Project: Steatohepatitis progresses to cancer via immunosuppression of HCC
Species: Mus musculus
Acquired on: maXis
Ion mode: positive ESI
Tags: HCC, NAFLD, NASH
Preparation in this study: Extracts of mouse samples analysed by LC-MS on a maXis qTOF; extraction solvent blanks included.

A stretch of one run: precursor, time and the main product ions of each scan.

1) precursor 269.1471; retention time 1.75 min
m/z        Relative
---------------------
84.0805    84
101.0579   102
116.0682   96
118.0619   49
128.0843   46
130.0474   64
132.0549   46
132.0802   53
145.1076   66
151.0814   96
152.0663   50
156.0706   64
159.0613   67
166.9975   49
168.9838   54
169.0930   144
178.0915   57
183.0717   56
193.1082   59
207.0653   49
215.1418   57
228.1895   53
230.0661   49
251.1052   61
253.1160   61
259.1318   47
262.1078   59
269.1474   999

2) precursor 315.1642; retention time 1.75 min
m/z        Relative
---------------------
110.0683   140
114.0632   469
116.0715   233
118.0831   133
156.1072   144
162.0969   123
166.0819   133
171.1120   157
175.1181   123
179.0643   171
181.0893   168
183.0064   147
201.1232   318
205.0782   130
213.1180   150
215.1398   215
226.2885   150
239.0485   123
261.1287   150
264.0528   123
268.1606   150
269.1627   178
292.0453   150
296.1007   175
297.1499   212
299.1687   175
313.1479   431
315.1633   999

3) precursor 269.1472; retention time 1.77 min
m/z        Relative
---------------------
89.0558    112
109.0252   102
109.0773   128
124.0783   115
129.1042   115
136.0625   153
145.0764   160
154.0938   137
161.0539   153
165.0531   160
165.0988   112
167.0599   105
169.0973   156
178.0527   166
191.9990   147
201.1143   118
202.9344   102
206.0872   118
220.0924   102
224.0756   102
224.0933   115
226.0527   115
247.0790   204
250.0893   118
252.0627   112
252.1167   105
262.1547   118
269.1486   999

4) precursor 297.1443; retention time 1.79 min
m/z        Relative
---------------------
85.0299    237
90.0552    225
116.0661   712
120.0636   256
130.0477   331
130.0836   306
161.0723   250
169.0935   237
183.0478   237
192.0323   269
192.1015   300
193.0504   281
194.1153   244
200.1088   219
205.0443   468
206.0868   325
209.1276   262
216.0650   287
244.0559   219
245.0672   262
255.1356   456
257.1160   281
271.1343   244
278.1374   331
280.1128   337
295.1315   549
295.1695   500
297.1443   999

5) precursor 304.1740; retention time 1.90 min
m/z        Relative
---------------------
86.0952    320
102.0575   360
116.0680   551
127.0915   352
129.1041   288
147.1126   328
155.0804   272
155.1106   312
164.0562   272
168.0716   320
171.1116   360
174.0467   304
185.1628   424
187.0874   487
203.1359   496
205.0874   328
211.2053   312
213.1583   999
220.1068   384
245.1181   344
248.1290   432
261.0865   296
263.0726   336
281.1432   392
285.1796   296
298.8225   304
302.1640   408
302.1992   344

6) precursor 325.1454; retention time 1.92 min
m/z        Relative
---------------------
86.0937    257
116.0697   293
120.0518   383
120.0827   472
152.0816   401
162.0425   245
166.0647   401
177.0568   281
177.1021   365
189.0956   269
190.0842   323
197.1283   335
213.1167   263
218.1123   287
222.1228   317
238.9989   257
255.1527   251
261.1179   407
283.2604   239
298.1536   275
306.1384   401
307.0869   269
307.2575   305
314.0983   311
319.1425   323
323.1237   281
323.1952   311
325.1440   999

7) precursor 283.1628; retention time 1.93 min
m/z        Relative
---------------------
86.0982    67
116.0664   47
127.0645   44
140.0105   33
161.1200   31
165.0777   41
165.0982   33
171.1104   35
178.0827   38
183.1128   213
185.0888   40
191.0690   41
192.0505   36
205.1919   33
213.1211   62
218.0463   32
219.0157   40
219.0935   33
221.1243   32
225.1383   37
235.1454   34
247.2439   37
250.7681   38
264.0806   46
266.8071   42
272.1344   33
273.1414   49
283.1631   999

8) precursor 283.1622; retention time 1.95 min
m/z        Relative
---------------------
84.0823    135
86.0951    180
87.0479    108
88.0716    93
107.0496   185
115.0899   168
116.0707   236
123.1198   99
139.0373   105
164.0863   135
169.0894   96
173.0821   102
181.0950   96
183.1123   260
186.1230   108
195.9987   141
209.1313   102
212.1332   105
218.1435   129
237.2233   96
239.0919   147
247.2368   102
262.1320   150
264.1727   176
265.1161   111
270.0831   102
271.0712   120
283.1635   999

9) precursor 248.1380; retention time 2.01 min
m/z        Relative
---------------------
84.0483    68
129.1333   106
147.0800   93
155.1155   379
156.0333   74
156.1173   102
165.0546   104
186.0297   76
192.9597   70
193.1228   129
197.1213   91
202.0661   121
202.0843   171
209.1037   80
210.0766   85
215.1018   95
220.1031   171
225.0823   89
226.0470   70
229.1013   95
229.1275   78
229.1613   87
229.1966   186
237.0879   309
242.1073   70
243.9504   78
244.1134   78
248.1382   999

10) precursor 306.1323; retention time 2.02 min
m/z        Relative
---------------------
84.0770    215
112.1134   202
120.0652   151
124.0764   156
132.0787   202
133.0691   243
170.0933   160
170.1132   192
172.1097   160
173.0135   151
190.0794   170
192.0668   160
199.9697   165
226.1530   147
235.0836   151
245.1281   179
247.0575   179
260.1221   170
261.1277   151
262.9953   165
283.0989   202
287.1505   192
288.1230   183
295.1473   156
300.1397   220
304.1243   229
304.1667   628
306.1341   999

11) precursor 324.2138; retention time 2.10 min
m/z        Relative
---------------------
84.0418    100
87.0983    124
118.0833   137
124.0710   97
136.0735   119
146.0559   113
147.1139   150
148.1119   100
155.0976   92
176.0804   105
183.1475   90
190.0493   95
208.0663   185
210.1323   90
211.1435   124
215.0790   134
225.0568   140
245.1000   97
263.1066   132
271.7292   119
282.0262   240
289.1631   111
306.1610   92
306.2018   134
321.9983   100
322.1326   248
322.1732   282
324.2173   999

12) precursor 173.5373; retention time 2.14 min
m/z        Relative
---------------------
86.0958    51
98.9462    46
113.9616   141
115.0759   58
116.0435   65
116.9694   94
129.0973   89
132.9571   105
136.0343   50
138.0100   48
147.0135   113
148.0129   77
148.0366   196
150.0981   84
152.0053   124
152.1663   45
153.0209   106
155.0674   50
155.9727   98
157.0356   45
157.0923   58
161.0104   999
161.0431   204
161.9801   55
162.0283   144
163.0350   74
170.0158   587
172.0155   57

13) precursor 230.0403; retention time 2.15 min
m/z        Relative
---------------------
98.0947    38
99.0797    44
116.0705   34
118.0831   69
119.0397   55
127.0394   47
128.0558   55
140.0780   41
146.0594   53
148.1008   53
157.0476   59
158.0938   59
159.0245   56
167.0716   32
182.1158   44
185.1031   35
188.0725   72
190.0000   49
193.0814   40
199.0186   46
202.1359   37
203.0480   40
211.0945   50
211.1642   73
212.1581   38
213.1200   46
214.0750   59
230.0396   999

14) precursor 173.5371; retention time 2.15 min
m/z        Relative
---------------------
108.0873   79
113.9638   161
120.0729   45
129.1025   138
129.9788   107
131.9282   59
132.0977   144
132.9553   141
137.9601   175
147.0090   102
148.0299   90
149.0888   82
149.9617   59
150.0180   48
150.9664   73
153.0265   93
155.1104   99
155.9766   90
157.0094   87
157.0903   104
161.0099   999
161.0393   73
162.0292   76
163.0347   138
167.9696   102
169.0778   73
170.0163   658
171.0311   85

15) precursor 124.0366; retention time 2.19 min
m/z        Relative
---------------------
80.0462    47
96.0410    35
112.1363   72
113.9626   111
116.9860   49
117.9591   53
122.0193   55
124.0384   999

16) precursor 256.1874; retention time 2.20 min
m/z        Relative
---------------------
84.0817    46
86.0805    40
108.0922   35
114.0665   55
116.0720   50
119.0458   51
120.0820   63
142.9497   44
155.1137   41
157.0371   46
158.9319   45
161.1008   36
173.9878   45
181.0843   63
191.9721   53
206.0313   38
209.1289   61
214.9881   83
218.1177   43
220.1266   48
220.1662   46
222.1346   45
223.1208   36
232.0662   40
238.1782   183
239.1213   56
239.1814   43
256.1878   999

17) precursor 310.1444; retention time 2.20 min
m/z        Relative
---------------------
86.0953    324
101.0566   184
111.0790   259
123.1158   216
125.1281   194
135.1153   243
146.0249   405
147.1173   286
148.0196   259
163.1439   205
166.0853   270
183.1321   243
203.0381   221
209.0999   227
211.1075   481
221.1373   216
224.1160   281
247.2461   216
255.0955   194
262.1490   189
265.2433   270
286.0827   205
292.1106   211
297.1125   367
299.1184   205
308.1494   513
308.1978   216
310.1471   999

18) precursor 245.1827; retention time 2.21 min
m/z        Relative
---------------------
85.9828    57
86.0952    999
87.1003    121
111.0759   48
114.0419   40
116.9881   57
134.9404   38
149.0945   52
162.0772   51
170.0552   62
172.0966   40
173.0659   40
178.9850   40
185.0699   41
192.1058   51
202.0197   65
203.0474   40
203.9692   51
204.9222   43
205.1344   52
213.0990   41
216.8203   76
228.0951   41
232.1066   51
235.1332   78
238.1203   41
238.9607   52
245.1835   932

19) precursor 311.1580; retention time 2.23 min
m/z        Relative
---------------------
84.0456    62
84.0821    83
86.0938    68
97.1070    64
120.0814   118
122.0592   83
123.1152   73
131.0830   74
133.0436   58
159.0770   117
169.1552   56
193.0930   80
194.0923   83
199.1213   64
206.0850   79
211.1063   85
232.0948   105
242.1566   97
246.1936   59
247.2373   159
251.1103   73
257.1548   61
264.1685   71
265.2482   71
268.0635   85
309.0859   80
309.1742   99
311.1578   999

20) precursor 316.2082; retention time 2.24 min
m/z        Relative
---------------------
86.0967    131
102.0895   238
116.0725   99
123.1184   107
128.1472   90
132.0981   80
137.1337   102
149.0076   92
159.0741   126
159.1173   150
187.0959   92
196.1172   129
201.1229   136
230.9857   97
268.1130   124
269.0700   112
276.7801   95
293.1158   97
294.0967   131
295.1383   112
297.1085   102
299.0983   102
300.0944   92
307.1768   85
314.1039   97
314.1926   119
314.6888   87
316.2116   999

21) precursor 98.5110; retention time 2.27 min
m/z        Relative
---------------------
77.9974    430
82.9969    212
85.9945    218
87.0063    999

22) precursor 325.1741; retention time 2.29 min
m/z        Relative
---------------------
83.0488    17
88.0345    17
97.0271    21
128.0728   22
129.0994   21
142.0800   20
147.0773   19
163.0868   51
167.0813   19
187.1121   19
189.0984   34
192.0804   24
203.1875   18
207.1104   109
225.1205   193
226.0788   17
229.1873   20
251.1962   21
253.1168   21
259.0917   19
306.0882   18
308.1765   18
316.6612   19
318.1076   18
318.6866   19
322.3297   21
323.1760   24
325.1743   999

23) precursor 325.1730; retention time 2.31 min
m/z        Relative
---------------------
79.0519    22
94.0268    23
111.0600   22
119.0312   23
125.0680   29
126.0911   24
136.0808   27
137.0442   23
166.1001   22
189.0927   42
190.0996   25
200.1228   29
209.1015   22
221.1653   27
222.1060   32
225.1206   162
250.1079   33
260.1398   39
263.2264   22
277.0948   22
280.1367   36
284.1752   23
302.0318   26
305.1445   34
315.1673   27
323.1552   82
323.2021   47
325.1738   999

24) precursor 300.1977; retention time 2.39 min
m/z        Relative
---------------------
84.0828    101
85.1017    69
86.0978    109
94.0623    72
120.0874   74
123.0463   179
140.1414   69
143.0915   353
167.1902   72
171.0826   72
177.1666   76
186.1656   76
193.1378   681
202.1026   263
216.1185   294
222.1202   78
224.1038   76
230.1341   177
246.1548   88
250.1610   111
254.1472   84
255.1447   128
281.0768   86
281.0998   120
287.1978   72
289.1621   88
294.8414   88
300.1977   999

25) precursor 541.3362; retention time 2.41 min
m/z        Relative
---------------------
129.1416   56
151.0761   91
155.0725   46
173.0905   44
189.0957   43
191.0690   453
192.0980   75
209.0808   63
216.1484   44
248.1253   46
269.1691   45
280.1016   47
307.1110   45
332.7539   45
361.2309   45
377.2485   171
378.2538   56
393.2790   55
485.0384   42
498.4872   57
498.5171   65
501.2493   42
503.2030   46
508.0073   52
538.2050   55
538.2543   97
539.2016   73
541.3383   999

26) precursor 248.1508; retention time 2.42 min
m/z        Relative
---------------------
85.0714    24
92.0558    36
101.0564   22
105.0435   22
112.1100   26
113.0730   40
115.0742   25
119.0460   23
129.1351   87
131.0496   22
155.0955   21
155.1168   269
178.0760   32
183.0672   30
207.0727   27
210.0666   70
212.1753   59
225.0895   606
226.0904   133
227.1395   31
229.1999   199
230.2022   38
231.2136   23
234.1560   22
235.0576   22
240.0611   27
240.1423   53
248.1520   999

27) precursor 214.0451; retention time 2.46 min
m/z        Relative
---------------------
84.0778    51
84.9613    64
109.0905   45
113.0316   37
113.0636   58
130.9691   34
131.0423   47
132.9593   60
134.0059   62
139.0863   64
142.9511   60
143.9928   64
149.9571   36
150.9645   88
166.9767   52
168.0996   52
170.0872   56
172.9735   92
179.1107   82
188.1189   34
191.9771   131
200.1040   62
202.1352   41
209.9549   36
209.9794   219
210.9874   49
211.0573   60
214.0442   999

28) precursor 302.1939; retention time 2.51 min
m/z        Relative
---------------------
83.0472    26
84.0786    28
102.0887   75
111.0512   22
112.0732   64
116.0659   32
140.0688   33
145.0463   23
145.0878   21
159.0619   29
166.1211   23
184.1299   46
193.1356   180
194.1392   26
202.1047   77
216.1239   37
264.1205   22
266.1747   87
267.1761   58
269.1904   27
274.0632   24
280.1852   25
283.0875   28
284.1937   26
285.1136   31
300.1659   72
300.1989   250
302.1949   999

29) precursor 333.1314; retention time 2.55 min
m/z        Relative
---------------------
86.0951    125
106.0513   81
114.0552   65
115.0579   73
120.0627   69
123.0409   298
132.1065   71
145.0638   134
149.0581   736
150.0635   98
161.0540   156
162.0798   77
187.0703   298
234.1488   102
243.0347   75
251.1039   100
255.0967   94
273.9900   71
279.0962   77
285.1518   144
297.1115   999
298.1112   186
299.0845   92
303.1588   67
309.1430   85
318.1734   81
331.1260   136
331.1730   117

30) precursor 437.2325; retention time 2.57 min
m/z        Relative
---------------------
84.0827    54
86.0951    81
116.0659   113
126.0638   46
152.0708   89
168.0280   44
202.0868   44
204.0942   52
214.0820   64
245.1402   56
273.0728   49
275.0880   52
287.1519   48
303.1887   52
310.0804   48
323.0520   49
331.2304   49
352.1498   54
362.0367   61
371.2385   52
385.1463   69
414.2566   54
415.2097   46
423.8313   56
429.7250   45
434.7101   77
435.2353   105
437.2325   999

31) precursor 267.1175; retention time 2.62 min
m/z        Relative
---------------------
77.0407    72
93.1172    94
110.0748   78
120.0782   89
128.0632   78
131.0707   75
132.1055   83
138.0540   75
167.0182   89
167.0791   83
168.9753   83
169.0694   75
178.0300   83
179.0707   97
184.0599   136
185.0358   94
186.0812   94
191.0968   89
209.1021   97
211.0165   100
219.0843   72
230.0983   211
235.0603   103
236.0970   86
259.0466   122
261.0469   108
265.1895   94
267.1140   999

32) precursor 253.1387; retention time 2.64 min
m/z        Relative
---------------------
86.0961    75
102.0556   80
108.0549   62
113.9654   62
117.0312   75
120.0766   90
131.0431   57
136.9965   65
137.0533   147
139.0103   62
141.0165   77
153.1083   87
180.0509   87
191.0643   62
191.9648   67
197.0762   57
202.0967   67
205.0139   70
207.0425   62
209.0306   60
212.8894   87
213.0314   92
219.0947   65
223.0251   85
231.0276   67
235.1506   87
237.0208   62
253.1364   999

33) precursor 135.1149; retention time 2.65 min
m/z        Relative
---------------------
93.0699    135
118.0642   95
123.0303   110
135.1164   999

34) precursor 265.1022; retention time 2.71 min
m/z        Relative
---------------------
83.0868    79
88.0079    55
93.0690    117
104.0501   84
113.0537   92
116.0678   67
130.0830   67
140.0820   57
143.0880   104
161.0933   64
162.0964   74
167.1426   55
177.0452   67
177.1030   57
179.1125   67
181.0795   69
200.0181   57
202.0972   59
212.0916   134
220.0481   124
220.1037   64
237.0438   92
239.1167   74
244.0964   79
250.1900   59
263.1874   79
263.2331   57
265.1036   999

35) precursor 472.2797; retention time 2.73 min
m/z        Relative
---------------------
134.0478   53
135.0438   51
137.0573   64
147.0396   50
156.0776   39
206.1130   95
236.1293   64
237.1337   68
270.1736   48
294.2126   83
306.2155   58
342.1749   46
355.1608   42
357.0588   58
367.1937   41
372.2022   53
375.1598   41
420.0410   39
437.7526   52
452.7032   40
454.1757   46
469.1879   42
469.2612   52
470.1774   43
470.2463   56
470.2852   112
470.7188   46
472.2776   999

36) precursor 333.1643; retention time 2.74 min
m/z        Relative
---------------------
97.0977    132
132.0421   223
132.0803   168
132.1067   227
138.0872   136
154.0442   159
158.9770   159
162.0459   154
162.0868   150
191.1453   145
231.0075   154
235.0134   173
240.1804   164
242.0731   136
245.0987   150
247.1408   177
255.0858   209
259.1168   459
274.1192   145
284.0978   145
291.1443   245
302.1299   250
323.6941   177
325.8519   250
330.1080   136
331.1717   359
331.2631   213
333.1625   999

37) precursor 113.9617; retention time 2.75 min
m/z        Relative
---------------------
82.9780    87
88.0402    110
90.9473    555
100.9418   101
103.0278   69
104.0059   147
113.9621   999

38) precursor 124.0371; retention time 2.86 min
m/z        Relative
---------------------
113.9572   43
120.0313   59
124.0373   999

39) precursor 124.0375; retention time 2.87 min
m/z        Relative
---------------------
79.0521    46
81.0705    69
84.9593    50
100.0222   64
109.9731   41
112.0141   69
113.9623   149
124.0390   999

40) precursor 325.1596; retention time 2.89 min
m/z        Relative
---------------------
85.0903    91
122.0352   99
124.1129   77
143.1195   91
148.0679   83
156.0749   136
170.0238   80
174.0769   99
178.1328   85
187.1193   77
211.0443   80
223.0257   91
227.1228   77
231.1194   109
234.8606   75
239.0206   93
249.1817   96
254.1548   104
262.8094   117
263.1589   576
267.0648   91
283.2636   99
294.1701   77
305.1332   80
307.1526   258
323.1574   115
323.1963   109
325.1627   999

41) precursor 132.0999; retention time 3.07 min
m/z        Relative
---------------------
86.0922    398
89.9386    92
113.9615   76
115.0815   82
121.0055   104
125.8505   44
132.1015   999

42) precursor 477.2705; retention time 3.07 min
m/z        Relative
---------------------
86.0962    201
116.0707   316
120.0787   393
143.0311   147
145.0527   147
149.0585   201
183.0898   185
187.1393   509
189.1555   139
215.1379   197
263.1388   332
264.1393   235
286.1492   143
316.1289   174
327.0780   243
328.0783   193
333.2934   162
362.2002   278
367.0750   170
367.1111   243
387.2310   166
411.1093   324
412.0888   243
437.8249   154
461.1820   224
462.1858   204
475.2469   336
477.2727   999

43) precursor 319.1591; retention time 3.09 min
m/z        Relative
---------------------
120.0868   254
124.0682   376
138.0878   261
147.0731   261
153.0336   261
161.1139   246
162.0571   376
164.0638   376
182.0771   323
186.0844   246
196.0867   292
199.0978   238
202.1227   254
217.1318   246
227.0338   238
229.1022   300
231.1127   469
231.1442   246
241.0887   392
246.1333   515
247.1365   507
257.1581   999
258.1382   346
270.1678   261
283.1160   315
301.1483   914
302.1524   307
312.8202   254

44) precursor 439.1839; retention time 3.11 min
m/z        Relative
---------------------
79.0225    108
86.0939    246
136.0735   145
147.0702   95
156.0800   90
190.0378   100
201.0468   98
201.0654   130
210.1248   90
229.1516   124
247.1200   98
263.0633   119
323.0384   90
323.0919   103
333.1701   95
335.1634   161
357.1151   132
385.2520   98
388.2127   95
396.1148   119
415.1080   95
422.1561   214
423.2608   156
432.9403   106
436.9908   98
437.1719   106
437.2198   217
439.1858   999

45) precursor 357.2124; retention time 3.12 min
m/z        Relative
---------------------
84.0804    51
86.0941    84
88.0405    51
116.0707   80
123.1120   126
143.0939   203
159.0573   51
159.0865   51
176.0507   51
181.0650   60
198.1137   60
202.1107   108
216.1104   111
220.0449   51
227.1740   120
245.1902   84
250.1536   601
263.1590   95
313.0966   55
316.1181   66
321.1011   57
333.1933   54
342.2186   134
347.1815   55
355.1447   85
355.1699   69
355.2066   165
357.2119   999

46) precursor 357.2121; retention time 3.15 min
m/z        Relative
---------------------
81.0328    157
115.0408   262
124.1191   152
143.0946   654
156.0760   161
165.1311   147
166.1629   180
176.0722   143
183.8692   152
199.1772   405
202.1081   281
216.1241   442
221.1564   152
250.1519   778
262.1859   147
263.0876   143
265.2639   212
269.0994   175
279.1125   184
295.0992   143
297.1304   161
329.1860   147
333.6634   272
345.0750   184
346.0766   230
348.1722   212
355.1271   157
357.2093   999

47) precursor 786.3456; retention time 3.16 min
m/z        Relative
---------------------
136.0739   256
144.0745   82
146.0567   82
188.0679   139
205.0932   232
215.0784   114
230.1058   77
273.1201   418
306.1445   361
318.1424   77
402.1712   88
454.4719   80
469.2121   84
481.2133   109
520.4708   77
537.1249   80
570.3304   77
582.2613   245
606.2607   175
654.2841   95
698.2988   77
768.2075   77
768.3344   91
769.3469   89
782.8301   102
783.3278   79
783.3734   77
786.3495   999

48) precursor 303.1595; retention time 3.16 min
m/z        Relative
---------------------
84.0825    120
119.0832   91
133.0624   999
134.0595   88
145.0621   91
147.0790   253
165.1087   112
173.0956   442
174.0910   208
191.1060   197
199.0322   93
200.1092   99
215.0913   149
238.0807   99
239.1043   389
240.1115   168
257.1535   83
267.1376   123
268.0478   99
268.1389   195
272.1026   125
273.0809   93
290.1523   104
293.8263   130
294.6910   117
296.1426   93
301.1941   186
303.1629   173

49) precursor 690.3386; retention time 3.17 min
m/z        Relative
---------------------
213.1211   999
214.1221   144
248.0942   134
294.0880   121
297.1108   161
311.0968   164
315.1930   127
329.1167   221
366.1478   174
394.1682   194
435.0754   121
442.2001   141
514.2974   131
547.3063   117
582.6522   171
606.3132   154
633.7795   117
636.3077   117
638.2112   161
653.2341   171
671.2692   117
672.2639   117
680.8193   124
687.2669   174
687.3347   161
688.2336   121
688.3418   215
690.3461   680

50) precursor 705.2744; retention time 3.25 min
m/z        Relative
---------------------
213.1191   125
252.1232   204
254.8236   96
298.1033   103
300.1055   91
329.1258   106
382.1188   93
429.1907   91
443.1564   498
444.1660   231
461.1654   476
462.1711   228
497.2180   167
499.1892   93
516.2191   103
518.2275   98
560.2139   172
578.2049   648
579.2067   135
606.2364   118
607.1856   128
614.0536   113
668.3534   98
688.2763   130
691.9869   123
701.4046   285
702.3069   118
705.2734   999

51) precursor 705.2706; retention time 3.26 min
m/z        Relative
---------------------
152.1488   148
171.0854   124
252.1171   179
253.1292   213
303.1706   182
391.1768   161
402.2409   124
427.1316   142
439.1856   130
443.1527   319
444.1610   325
461.1626   220
507.2046   127
513.2744   136
518.2316   186
552.2358   130
560.2000   207
578.2128   346
579.2278   155
616.2360   179
659.2899   148
669.7211   161
688.2477   346
701.3877   127
702.3148   167
703.3013   334
703.3874   192
705.2722   999
